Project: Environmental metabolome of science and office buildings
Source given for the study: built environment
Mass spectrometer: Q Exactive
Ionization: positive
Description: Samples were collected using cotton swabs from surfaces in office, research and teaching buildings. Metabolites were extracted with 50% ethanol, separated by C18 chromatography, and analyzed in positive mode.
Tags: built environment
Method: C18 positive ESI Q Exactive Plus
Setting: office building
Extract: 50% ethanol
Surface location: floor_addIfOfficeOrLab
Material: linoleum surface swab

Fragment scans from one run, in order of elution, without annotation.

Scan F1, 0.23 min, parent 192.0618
56.965: 1
73.028: 5
82.014: 2
85.028: 2
86.992: 3
98.975: 3
100.024: 8
101.007: 2
105.003: 3
105.963: 2
107.960: 10
110.009: 5
110.012: 4
116.986: 2
118.035: 4
119.018: 9
125.991: 2
128.019: 100
128.986: 2
129.020: 8
134.996: 2
137.028: 3
140.002: 2
140.033: 2
146.030: 27
146.996: 4
147.031: 3
151.035: 6
151.949: 3
158.012: 2
169.960: 4
170.012: 2

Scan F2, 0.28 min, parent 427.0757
85.028: 4
98.975: 12
116.986: 5
143.001: 9
144.981: 4
158.996: 20
161.012: 7
162.991: 3
170.996: 25
177.007: 14
182.996: 10
189.007: 21
201.007: 40
213.007: 5
219.017: 34
231.017: 6
237.028: 11
243.017: 43
261.028: 100
262.032: 5
265.023: 10
273.028: 8
279.039: 71
280.042: 4
291.038: 14
297.049: 13
302.054: 5
307.033: 23
321.049: 62
322.052: 4
333.049: 3
351.060: 5
367.054: 7
381.070: 7
399.080: 4
427.075: 28

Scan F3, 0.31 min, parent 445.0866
85.028: 3
98.975: 11
110.975: 4
116.986: 4
128.986: 3
144.981: 9
158.996: 62
162.991: 8
170.996: 38
174.991: 6
177.007: 30
189.007: 42
193.002: 4
201.007: 10
205.002: 7
207.017: 8
219.017: 88
220.020: 4
223.012: 3
231.017: 15
237.028: 15
243.018: 4
249.028: 33
261.028: 10
265.023: 51
266.029: 3
272.065: 4
279.039: 100
280.042: 7
282.012: 8
283.034: 8
291.038: 7
297.049: 5
309.049: 23
321.049: 5
339.059: 10

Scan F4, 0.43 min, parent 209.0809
55.018: 32
59.049: 15
70.065: 6
71.049: 7
77.060: 9
84.960: 7
87.044: 52
89.060: 24
93.070: 8
99.044: 7
103.039: 54
103.054: 7
103.075: 9
107.049: 7
107.086: 7
109.065: 6
121.065: 23
123.080: 9
131.049: 12
133.101: 7
135.080: 6
145.028: 10
146.118: 7
149.060: 34
149.096: 9
151.112: 8
159.044: 8
163.076: 6
163.097: 26
177.055: 100
191.069: 21
191.105: 6
191.143: 7
192.064: 7
192.101: 7
209.079: 63

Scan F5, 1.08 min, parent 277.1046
81.070: 2
87.044: 2
99.081: 5
111.080: 7
112.084: 2
113.964: 20
114.966: 5
115.964: 14
125.060: 2
131.974: 11
132.976: 5
133.974: 6
135.044: 4
142.078: 2
153.091: 2
154.990: 4
155.993: 2
156.990: 4
177.090: 2
179.106: 2
181.087: 2
197.891: 4
211.931: 7
212.933: 5
213.021: 4
213.925: 14
213.969: 5
231.938: 5
235.169: 2
236.943: 4
241.107: 2
253.880: 7
254.910: 2
259.115: 100
260.118: 6
277.104: 23

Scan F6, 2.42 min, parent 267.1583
57.034: 8
59.049: 11
73.028: 8
81.070: 7
85.065: 5
89.060: 22
93.070: 5
95.049: 7
95.085: 6
97.065: 6
99.044: 17
99.080: 8
101.059: 8
107.085: 5
109.065: 9
111.080: 6
115.075: 5
121.101: 6
123.080: 8
125.060: 7
133.086: 18
139.075: 6
141.091: 6
149.096: 8
151.096: 5
167.106: 9
173.096: 5
189.127: 11
191.107: 13
207.137: 7
209.117: 33
225.091: 5
231.138: 12
249.111: 18
249.148: 26
267.156: 100

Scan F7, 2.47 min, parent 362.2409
305.157: 2
362.241: 100

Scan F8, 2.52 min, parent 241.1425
59.049: 6
71.049: 9
81.070: 5
85.065: 5
93.070: 6
95.049: 10
95.085: 7
97.065: 7
99.044: 32
99.080: 5
103.075: 7
107.086: 5
109.065: 8
111.080: 11
113.060: 5
121.101: 5
123.080: 9
125.060: 5
127.075: 7
135.080: 7
137.096: 5
141.091: 6
153.091: 5
163.112: 8
165.091: 9
177.091: 7
177.979: 5
181.049: 5
181.086: 8
181.122: 7
195.102: 6
195.124: 5
205.122: 12
223.094: 6
223.132: 23
241.141: 100

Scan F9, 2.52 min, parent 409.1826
106.029: 2
109.028: 1
124.039: 3
250.071: 1
268.081: 1
276.144: 1
278.161: 3
391.193: 54
392.197: 5
409.186: 100

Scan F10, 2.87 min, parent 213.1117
57.034: 11
71.049: 6
79.054: 6
83.085: 22
88.076: 6
93.070: 10
95.085: 13
99.044: 9
107.049: 32
107.085: 9
109.101: 5
111.080: 16
121.065: 5
121.101: 6
125.060: 5
125.096: 5
135.080: 19
135.117: 13
137.096: 9
149.096: 8
153.091: 10
155.070: 7
155.106: 15
157.086: 8
159.116: 6
163.075: 38
167.070: 100
167.107: 8
168.074: 9
175.097: 16
177.091: 8
177.127: 8
195.091: 25
195.103: 18
195.138: 7
213.114: 62

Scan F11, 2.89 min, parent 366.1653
99.044: 1
150.066: 2
234.123: 100
235.127: 9

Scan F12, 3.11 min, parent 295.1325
59.050: 6
97.066: 4
103.039: 4
115.075: 5
150.055: 6
151.039: 7
167.082: 3
199.075: 25
207.080: 5
209.096: 5
209.117: 10
211.075: 73
212.079: 6
213.091: 4
219.080: 7
223.075: 5
225.091: 10
231.081: 4
231.116: 6
235.075: 31
236.081: 5
237.091: 70
238.094: 7
248.083: 6
249.090: 24
249.127: 9
251.106: 7
253.086: 45
253.120: 4
254.089: 5
259.111: 22
262.099: 7
267.138: 7
277.122: 100
278.125: 13
295.130: 56

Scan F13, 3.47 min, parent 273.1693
55.054: 5
67.054: 24
69.034: 6
69.070: 4
71.049: 19
81.070: 8
83.049: 39
83.085: 3
87.044: 4
91.054: 3
93.070: 5
95.085: 6
97.065: 3
97.101: 2
99.044: 30
101.060: 21
109.101: 48
111.080: 3
111.117: 2
119.086: 6
121.101: 11
137.096: 12
139.112: 41
140.115: 2
147.065: 3
155.107: 8
157.122: 20
169.122: 2
173.069: 9
173.117: 18
174.077: 10
225.148: 29
233.076: 5
251.087: 12
255.158: 7
273.172: 100

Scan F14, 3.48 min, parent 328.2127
70.065: 1
95.085: 4
109.101: 2
113.071: 1
119.085: 2
137.060: 3
137.096: 3
151.075: 3
155.106: 20
156.110: 1
159.076: 4
189.091: 1
196.097: 1
209.117: 2
211.075: 1
249.146: 1
254.057: 2
267.159: 6
269.081: 16
270.084: 3
271.096: 3
272.068: 1
273.167: 2
282.052: 2
287.091: 2
287.127: 1
295.165: 4
297.076: 1
299.091: 2
300.063: 2
301.070: 2
313.176: 4
315.086: 100
316.089: 14

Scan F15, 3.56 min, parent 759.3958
70.065: 1
79.054: 1
81.033: 1
89.059: 1
95.049: 1
137.059: 1
151.039: 1
167.070: 1
181.049: 1
701.391: 18
702.394: 4
759.396: 100

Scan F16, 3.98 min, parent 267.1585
71.049: 11
81.070: 12
85.065: 14
93.070: 12
95.049: 13
95.085: 16
97.065: 12
99.044: 34
101.060: 10
105.070: 10
107.085: 15
109.065: 18
111.080: 13
119.085: 11
121.101: 17
123.042: 11
123.080: 14
125.096: 10
127.111: 11
135.080: 10
145.101: 10
149.096: 14
151.074: 14
163.111: 11
167.106: 14
171.117: 11
173.096: 10
189.127: 15
191.106: 18
203.143: 11
207.137: 13
209.117: 35
231.138: 24
249.111: 13
249.148: 44
267.157: 100

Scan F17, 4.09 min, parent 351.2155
71.049: 2
81.070: 2
85.065: 2
93.070: 3
95.086: 3
99.044: 11
99.080: 2
101.060: 2
105.070: 2
107.085: 3
109.065: 4
111.080: 2
119.085: 2
121.101: 2
123.080: 3
125.096: 4
127.075: 3
133.101: 3
135.080: 3
137.096: 2
141.091: 2
147.117: 2
149.096: 3
151.112: 2
153.091: 11
165.091: 2
167.107: 3
175.111: 2
183.102: 3
193.122: 6
195.101: 2
205.122: 2
211.133: 11
315.195: 3
333.205: 7
351.214: 100

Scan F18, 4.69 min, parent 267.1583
69.070: 5
71.049: 5
81.070: 8
85.065: 7
93.070: 7
95.049: 8
95.085: 9
97.065: 6
99.044: 16
101.060: 6
107.085: 10
109.028: 8
109.065: 5
109.101: 5
111.080: 5
119.085: 5
121.101: 10
123.080: 8
125.060: 6
125.096: 7
133.101: 6
139.075: 5
143.107: 7
145.101: 6
147.117: 6
149.096: 7
163.111: 6
167.106: 8
189.127: 8
191.107: 10
207.137: 8
209.117: 30
231.138: 15
249.148: 22
249.185: 8
267.157: 100

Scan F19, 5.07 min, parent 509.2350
59.049: 4
71.049: 3
81.070: 5
83.049: 2
85.065: 2
87.044: 3
89.060: 6
93.070: 4
95.049: 2
95.085: 4
97.065: 2
99.044: 4
107.085: 4
109.065: 4
109.101: 4
111.080: 3
119.085: 3
121.101: 3
123.081: 3
125.096: 6
127.112: 3
133.086: 3
133.101: 3
135.081: 2
135.117: 2
143.106: 3
145.101: 2
147.117: 2
149.096: 2
151.112: 2
153.091: 2
155.106: 2
163.111: 3
184.074: 2
435.272: 6
509.236: 100

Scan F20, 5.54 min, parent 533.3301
59.050: 1
81.071: 1
95.087: 1
107.085: 1
109.101: 1
125.096: 1
139.073: 1
155.068: 1
371.243: 1
429.282: 3
445.273: 1
487.324: 16
488.327: 2
533.328: 100

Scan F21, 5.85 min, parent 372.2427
57.070: 1
71.085: 1
81.070: 1
83.085: 1
95.085: 1
97.101: 1
109.101: 1
125.096: 1
211.205: 1
268.263: 53
269.267: 14
270.271: 1
272.258: 1
356.211: 1
357.217: 1
372.243: 100

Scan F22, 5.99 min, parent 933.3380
105.034: 2
149.060: 11
197.012: 7
215.022: 4
223.027: 1
267.054: 9
285.064: 3
290.069: 1
327.054: 5
345.065: 2
347.011: 2
350.068: 1
371.080: 17
372.083: 1
389.090: 3
412.107: 1
451.036: 28
452.039: 3
469.047: 19
470.051: 1
492.063: 9
493.064: 1
619.223: 100
620.227: 14
660.251: 11
661.252: 2

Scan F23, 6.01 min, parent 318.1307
57.070: 1
71.086: 1
88.076: 1
95.049: 1
105.033: 22
106.037: 14
106.086: 3
107.039: 5
149.060: 100
150.063: 96
151.065: 73
152.068: 6

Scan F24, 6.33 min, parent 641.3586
59.047: 7
59.050: 27
67.056: 5
71.087: 3
81.071: 5
83.087: 5
87.045: 5
89.061: 11
93.071: 4
95.087: 6
97.103: 6
101.061: 36
107.087: 6
109.103: 10
117.093: 12
119.087: 4
121.103: 5
125.098: 10
133.086: 7
133.103: 5
151.112: 3
175.135: 4
177.114: 3
189.114: 8
193.159: 4
227.127: 14
367.112: 3
399.237: 6
453.245: 6
455.165: 10
469.242: 5
499.360: 11
561.396: 68
562.400: 13
623.346: 10
641.362: 100

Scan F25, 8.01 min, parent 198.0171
57.070: 2
69.070: 2
71.049: 2
73.028: 2
74.096: 2
74.937: 8
81.070: 3
83.049: 2
83.086: 2
85.065: 2
91.054: 21
92.948: 3
93.070: 3
95.049: 3
95.085: 4
97.065: 3
107.085: 2
109.101: 2
111.080: 1
115.964: 100
121.101: 2
125.059: 2
133.975: 60
135.081: 1
135.117: 2
137.096: 2
139.075: 2
139.112: 2
151.039: 7
151.112: 2
153.091: 2
156.990: 62
157.994: 2
158.154: 4
179.070: 4
179.107: 3

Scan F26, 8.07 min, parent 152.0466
69.993: 2
78.999: 4
79.996: 1
88.004: 34
89.002: 10
91.009: 1
97.009: 7
98.007: 2
100.014: 7
111.020: 100
112.018: 28
115.964: 7
117.959: 2
133.974: 4
135.970: 1
138.980: 4
139.988: 1
140.975: 1

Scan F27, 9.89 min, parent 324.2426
59.049: 7
73.029: 1
87.044: 1
90.977: 3
95.086: 1
115.964: 3
116.972: 18
117.091: 3
139.988: 7
176.108: 1
210.885: 3
215.890: 4
217.906: 1
220.869: 3
228.895: 3
233.900: 54
234.900: 5
235.916: 1
238.879: 20
239.879: 1
243.884: 18
251.910: 8
256.890: 8
256.917: 26
257.918: 3
261.895: 100
262.895: 8
279.905: 20
280.905: 2
281.165: 3
284.295: 20
284.911: 89
285.299: 4
285.911: 9
302.921: 6
309.228: 1

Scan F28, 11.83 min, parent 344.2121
105.033: 7
106.037: 1
107.967: 1
163.075: 10
164.079: 2
255.231: 1
328.180: 1
329.188: 1
344.212: 100

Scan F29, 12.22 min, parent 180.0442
55.018: 1
56.943: 1
56.965: 82
57.935: 3
70.942: 3
72.937: 5
74.975: 1
84.960: 2
90.948: 1
97.991: 45
98.961: 7
111.968: 15
113.964: 24
116.002: 23
116.972: 100
119.049: 1
128.951: 1
129.979: 6
131.974: 12
134.012: 3
135.080: 1
139.018: 9
139.050: 1
139.965: 4
139.988: 77
140.067: 2
147.044: 3
148.962: 5
152.995: 3
154.990: 5
155.975: 2
156.975: 3
157.974: 5
161.059: 2
171.977: 4

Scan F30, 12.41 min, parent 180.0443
54.947: 3
56.942: 3
56.965: 23
70.942: 16
72.937: 11
88.952: 7
90.948: 4
95.973: 3
97.991: 14
98.961: 2
106.963: 1
111.968: 100
113.964: 53
116.002: 8
116.972: 32
128.951: 2
128.971: 2
129.979: 51
131.974: 28
134.012: 1
138.995: 1
139.018: 2
139.963: 29
139.988: 22
140.068: 2
146.962: 2
146.982: 3
147.044: 3
148.962: 2
148.976: 2
152.995: 13
154.990: 9
155.974: 2
157.974: 41
161.059: 1
171.977: 1
